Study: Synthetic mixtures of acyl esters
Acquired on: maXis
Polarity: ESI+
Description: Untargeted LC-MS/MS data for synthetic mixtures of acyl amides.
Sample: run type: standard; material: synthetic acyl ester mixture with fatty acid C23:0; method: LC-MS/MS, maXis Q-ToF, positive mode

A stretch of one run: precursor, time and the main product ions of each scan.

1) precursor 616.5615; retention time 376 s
181.085, 0.06
193.083, 0.07
197.082, 0.09
209.079, 0.08
255.117, 0.06
295.156, 0.06
329.157, 0.07
353.153, 0.06
540.013, 0.09
555.367, 0.06
557.449, 0.06
557.490, 0.07
613.513, 0.17
614.443, 0.06
614.515, 0.06
616.566, 1.00

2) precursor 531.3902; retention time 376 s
237.107, 0.04
255.123, 0.06
283.117, 0.04
329.156, 0.05
529.363, 0.04
529.424, 0.11
531.386, 1.00

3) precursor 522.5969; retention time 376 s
165.049, 0.04
181.085, 0.08
193.085, 0.06
209.077, 0.05
221.113, 0.04
223.088, 0.05
251.091, 0.05
251.128, 0.06
267.117, 0.04
270.319, 0.05
307.148, 0.04
335.184, 0.04
351.181, 0.05
519.264, 0.04
522.597, 1.00

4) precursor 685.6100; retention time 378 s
151.036, 0.10
181.082, 0.11
197.079, 0.09
237.110, 0.07
239.085, 0.06
253.139, 0.08
267.122, 0.13
295.155, 0.15
311.141, 0.08
325.165, 0.06
329.158, 0.06
347.177, 0.07
359.291, 0.14
360.293, 0.07
417.236, 0.07
439.227, 0.07
627.519, 0.07
685.609, 1.00

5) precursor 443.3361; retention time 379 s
181.086, 0.06
183.063, 0.05
197.082, 0.04
237.109, 0.09
255.121, 0.05
441.291, 0.07
443.334, 1.00

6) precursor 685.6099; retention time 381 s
177.088, 0.05
179.067, 0.08
181.082, 0.04
195.099, 0.04
237.110, 0.14
253.105, 0.08
255.114, 0.05
323.189, 0.05
325.160, 0.04
329.153, 0.07
353.197, 0.05
359.297, 0.12
383.165, 0.06
683.390, 0.06
685.611, 1.00

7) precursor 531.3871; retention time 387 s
193.085, 0.05
209.081, 0.04
237.109, 0.04
271.113, 0.06
285.143, 0.04
295.159, 0.03
389.227, 0.03
529.333, 0.05
529.378, 0.03
529.416, 0.04
529.453, 0.05
531.388, 1.00

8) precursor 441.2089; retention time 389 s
164.078, 0.31
177.090, 0.43
179.071, 0.64
181.084, 0.60
193.084, 0.33
193.122, 0.29
197.078, 0.32
223.095, 0.39
237.108, 1.00
239.088, 0.37
251.127, 0.30
256.124, 0.33
267.124, 0.58
269.136, 0.37
292.159, 0.37
351.177, 0.39
367.176, 0.31
439.231, 0.68

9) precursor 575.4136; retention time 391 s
181.082, 0.09
183.063, 0.05
191.072, 0.04
197.080, 0.06
209.076, 0.06
211.092, 0.06
223.093, 0.05
235.130, 0.04
237.113, 0.05
255.119, 0.06
277.145, 0.05
309.162, 0.05
311.139, 0.04
329.160, 0.07
573.291, 0.05
573.364, 0.05
573.482, 0.15
575.412, 1.00

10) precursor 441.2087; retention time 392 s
163.074, 0.35
165.052, 0.65
181.081, 0.33
193.081, 0.40
197.078, 1.00
198.115, 0.28
209.077, 0.30
237.110, 0.88
251.126, 0.69
253.104, 0.39
267.123, 0.57
439.200, 0.33
441.207, 0.46

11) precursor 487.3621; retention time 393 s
197.077, 0.05
209.082, 0.05
237.112, 0.08
267.116, 0.05
485.264, 0.05
485.384, 0.04
487.360, 1.00

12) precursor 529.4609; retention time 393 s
153.092, 0.03
181.082, 0.07
195.098, 0.03
197.076, 0.04
209.080, 0.05
211.094, 0.04
221.113, 0.04
235.128, 0.03
237.113, 0.05
253.144, 0.03
281.135, 0.04
283.112, 0.03
473.360, 0.03
527.387, 0.03
527.444, 0.07
529.460, 1.00
